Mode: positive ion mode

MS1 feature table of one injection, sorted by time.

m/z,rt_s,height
241.155,110,3.3e1
190.062,110,2.3e1
128.950,110,1.8e1
333.136,110,4.2e1
169.006,110,1.5e1
113.032,111,6.3e1
215.975,112,1.5e1
524.187,112,5.2e1
119.045,112,4.9e1
189.951,112,3.7e1
594.161,112,3.1e1
319.974,112,1.5e1
334.031,112,1.5e1
667.060,113,5.1e1
409.060,113,4.6e1
275.557,113,5.5e1
308.568,113,3.6e1
814.251,113,2.4e1
539.117,113,2.1e1
471.029,113,1.7e1
269.156,114,8.3e1
289.965,114,6.9e1
221.088,114,3.3e1
328.147,114,2.8e1
141.958,114,2.5e1
290.132,114,2.1e1
260.156,115,3.6e1
189.116,115,2.9e1
142.050,115,2.5e1
170.042,116,6.0e1
142.045,116,2.7e1
169.010,116,2.9e1
130.965,116,2.1e1
349.071,117,5.4e1
349.061,117,7.0e1
462.241,118,3.2e1
260.152,119,4.5e1
121.060,119,2.9e1
247.122,120,3.0e1
916.283,120,2.3e1
158.957,120,4.9e1
113.964,120,2.9e1
322.079,120,2.1e1
308.088,120,1.4e1
260.187,121,2.9e1
153.069,121,1.8e1
613.152,122,1.9e1
116.066,122,3.9e1
516.214,122,2.6e1
130.961,122,2.2e1
116.071,123,3.7e1
193.120,123,1.8e1
239.098,125,2.9e1
171.111,126,1.5e1
143.115,126,1.4e1
221.088,126,2.1e1
130.047,127,1.5e1
113.962,129,4.1e1
422.097,129,3.1e1
478.099,130,8.1e1
123.044,130,2.5e1
481.096,131,7.2e1
141.955,131,3.9e1
208.059,131,1.6e1
130.965,131,3.9e1
158.958,132,6.6e1
203.076,132,3.4e1
221.086,132,3.1e1
120.076,132,1.8e1
306.036,135,3.6e1
206.101,135,2.5e1
296.119,136,4.1e1
177.099,136,2.7e1
351.101,136,7.1e1
141.956,138,4.3e1
209.042,138,2.3e1
166.080,138,2.9e1
141.053,138,1.8e1
534.117,139,1.8e1
109.025,139,1.7e1
388.217,140,5.3e1
286.133,140,3.3e1
283.126,141,6.8e1
314.175,142,7.2e1
215.137,142,3.0e1
128.947,143,3.6e1
166.083,143,3.2e1
179.044,145,5.2e1
535.127,145,1.9e1
111.017,145,1.8e1
113.963,146,4.7e1
169.045,146,6.3e1
187.056,146,2.8e1
120.079,146,2.3e1
389.195,147,1.6e1
138.053,147,3.7e1
390.188,149,1.5e1
141.954,150,3.8e1
116.065,150,2.5e1
128.950,150,3.9e1
376.165,151,2.5e1
103.051,153,5.2e1
107.047,153,2.3e1
149.058,153,6.4e1
107.043,153,2.4e1
452.156,154,7.9e1
188.035,154,4.4e1
135.060,155,1.4e1
344.075,156,6.1e1
745.355,156,5.6e1
141.959,156,3.0e1
195.111,156,2.6e1
348.173,156,2.4e1
362.187,156,1.8e1
398.149,158,2.1e1
369.994,159,7.8e1
213.150,159,2.0e1
261.042,159,5.1e1
227.097,159,4.0e1
132.098,159,2.1e1
171.062,160,3.1e1
195.114,160,2.5e1
111.019,162,1.8e1
202.103,162,5.8e1
184.090,162,2.1e1
141.955,163,3.6e1
113.962,164,4.6e1
145.932,165,1.5e1
316.185,166,1.5e1
242.146,167,2.6e1
157.135,167,1.5e1
158.958,168,8.0e1
141.957,170,3.3e1
346.191,170,2.0e1
128.949,171,4.5e1
219.047,171,2.7e1
599.167,171,2.4e1
189.123,173,4.4e1
143.115,173,1.8e1
288.185,174,1.9e1
186.953,174,2.4e1
235.140,175,5.6e1
157.071,175,1.4e1
135.099,176,4.4e1
229.149,177,4.2e1
168.061,177,3.3e1
332.216,178,3.7e1
213.152,178,1.7e1
359.211,179,3.2e1
113.960,180,5.2e1
358.178,180,1.8e1
704.173,181,2.0e1
146.056,181,3.2e1
450.154,182,4.7e1
186.952,182,2.6e1
330.191,182,1.4e1
151.988,184,1.6e1
231.165,185,8.5e1
450.140,185,4.1e1
230.147,185,1.7e1
113.962,186,4.3e1
379.127,187,2.5e1
135.101,188,1.6e1
157.081,188,3.5e1
332.182,189,2.9e1
145.923,190,1.5e1
116.069,190,1.4e1
111.018,191,1.8e1
146.058,192,7.0e1
190.076,192,3.8e1
159.090,192,3.8e1
192.058,192,2.4e1
261.144,192,1.7e1
209.089,193,2.3e1
321.152,193,1.6e1
406.130,193,7.0e1
186.957,193,2.1e1
335.072,193,1.6e1
249.069,194,7.9e1
113.055,194,2.0e1
237.116,195,7.1e1
743.206,196,3.4e1
157.999,196,1.6e1
332.179,197,2.6e1
420.134,198,7.5e1
362.183,198,1.7e1
773.197,198,2.0e1
374.217,199,3.3e1
441.101,199,4.6e1
141.957,199,3.3e1
259.111,199,2.4e1
191.141,201,2.5e1
173.129,201,2.0e1
111.018,203,2.4e1
743.191,203,3.5e1
389.222,204,3.2e1
341.133,205,3.6e1
556.225,205,1.6e1
130.964,207,4.7e1
597.150,207,2.8e1
265.146,209,1.8e1
113.961,209,4.4e1
279.129,210,5.0e1
259.108,211,3.4e1
613.157,211,2.3e1
127.073,213,7.8e1
342.171,214,5.8e1
594.787,214,5.7e1
370.200,214,2.9e1
263.135,214,1.6e1
113.960,214,3.8e1
377.176,215,3.0e1
162.019,215,2.1e1
295.122,215,6.0e1
681.058,216,3.7e1
318.029,216,2.0e1
607.587,216,7.2e1
680.052,216,5.1e1
1199.222,216,1.9e1
1016.320,216,1.5e1
634.057,217,5.6e1
597.135,217,4.8e1
1183.263,217,4.5e1
1794.307,217,3.7e1
635.054,217,4.8e1
157.996,218,1.5e1
130.157,218,3.2e1
501.103,218,1.6e1
391.089,219,2.3e1
627.145,220,1.7e1
293.117,221,4.0e1
147.043,221,6.9e1
147.111,221,1.6e1
173.132,221,1.4e1
113.960,222,4.1e1
487.894,222,2.7e1
111.019,222,2.5e1
731.345,222,1.7e1
743.179,223,7.2e1
255.119,223,3.6e1
130.964,223,3.8e1
128.951,223,3.4e1
775.192,223,2.2e1
420.243,224,3.9e1
457.089,225,2.0e1
186.956,225,2.7e1
391.185,226,2.1e1
158.958,226,6.3e1
451.122,226,3.1e1
111.016,227,2.2e1
744.190,227,3.2e1
259.105,227,2.4e1
634.055,228,4.6e1
263.138,228,1.6e1
597.135,228,7.4e1
680.056,228,6.6e1
614.133,228,6.0e1
582.351,228,5.1e1
1795.327,228,3.7e1
609.095,228,3.3e1
629.128,228,1.7e1
1164.292,229,3.5e1
675.072,229,2.0e1
141.959,229,1.8e1
619.108,229,3.8e1
113.963,229,3.4e1
683.067,229,2.0e1
177.054,230,1.8e1
1216.209,231,5.3e1
338.547,231,2.7e1
461.094,231,2.5e1
141.953,231,2.4e1
1219.194,231,1.6e1
605.126,231,1.5e1
585.139,231,7.3e1
635.059,231,6.9e1
581.701,231,3.6e1
246.181,232,3.1e1
422.154,232,8.2e1
288.190,232,2.1e1
620.104,232,2.0e1
1147.277,233,7.9e1
1199.205,233,4.9e1
302.207,233,2.7e1
341.128,233,4.2e1
1228.183,234,3.8e1
773.202,234,2.1e1
1175.293,235,6.0e1
1785.424,235,5.4e1
458.222,235,3.9e1
451.110,235,3.0e1
1273.207,235,2.2e1
611.732,236,6.9e1
1243.268,236,5.7e1
1277.231,236,4.6e1
1224.309,236,4.5e1
1855.390,236,1.7e1
627.141,236,6.4e1
649.106,236,5.5e1
349.137,236,3.9e1
545.029,236,3.5e1
681.122,236,2.4e1
787.191,237,7.2e1
459.173,237,6.5e1
141.956,238,3.0e1
175.143,239,6.8e1
552.296,240,4.1e1
577.157,240,1.5e1
635.282,240,2.4e1
207.132,241,4.7e1
360.211,241,2.5e1
227.161,242,4.4e1
263.129,242,3.6e1
443.123,242,3.3e1
127.073,242,5.7e1
366.166,242,2.1e1
133.097,242,2.1e1
272.108,243,7.2e1
155.066,243,3.9e1
665.054,243,4.1e1
1130.286,244,6.7e1
619.059,244,4.9e1
957.125,244,7.8e1
956.112,244,6.8e1
927.180,244,1.6e1
958.112,245,3.5e1
926.195,245,2.1e1
1406.165,245,7.3e1
1408.152,245,4.6e1
503.179,245,2.8e1
339.506,245,2.7e1
359.176,245,2.0e1
436.009,246,4.3e1
479.029,246,3.1e1
471.084,247,5.9e1
304.165,247,3.9e1
322.171,247,5.9e1
151.038,248,7.4e1
447.082,248,5.5e1
613.152,248,3.9e1
481.088,248,3.3e1
1035.241,249,1.8e1
618.058,249,7.2e1
603.103,249,5.4e1
776.111,249,2.2e1
1167.250,250,2.6e1
956.132,250,1.8e1
592.100,250,7.1e1
567.989,250,5.2e1
1152.244,250,4.4e1
620.066,250,2.0e1
589.109,250,2.0e1
664.066,251,5.8e1
593.123,251,5.0e1
1746.310,251,3.1e1
181.047,252,6.9e1
586.271,252,1.6e1
158.959,253,7.3e1
553.228,253,1.8e1
757.199,253,7.0e1
141.959,254,2.6e1
610.247,254,7.8e1
113.963,254,4.5e1
128.949,254,3.0e1
738.056,257,2.2e1
595.726,257,8.4e1
1189.300,257,8.0e1
599.367,257,7.4e1
1837.366,257,6.7e1
1213.276,257,4.4e1
1227.260,257,3.2e1
614.128,257,2.8e1
1191.297,257,2.5e1
633.112,258,6.4e1
1245.235,258,5.6e1
918.361,258,4.1e1
518.211,258,3.1e1
636.229,258,8.1e1
566.146,259,4.7e1
694.070,259,2.0e1
577.151,260,5.8e1
339.069,260,4.1e1
128.946,260,3.4e1
679.350,261,1.4e1
141.958,261,2.5e1
113.960,262,4.2e1
536.220,263,6.6e1
783.643,263,4.2e1
406.048,263,3.7e1
202.087,263,7.3e1
518.206,263,7.1e1
105.031,263,4.8e1
755.169,264,8.1e1
799.141,264,2.4e1
345.149,264,2.3e1
143.107,265,2.2e1
1573.402,265,6.6e1
801.175,265,6.5e1
1271.289,265,4.5e1
809.183,265,4.4e1
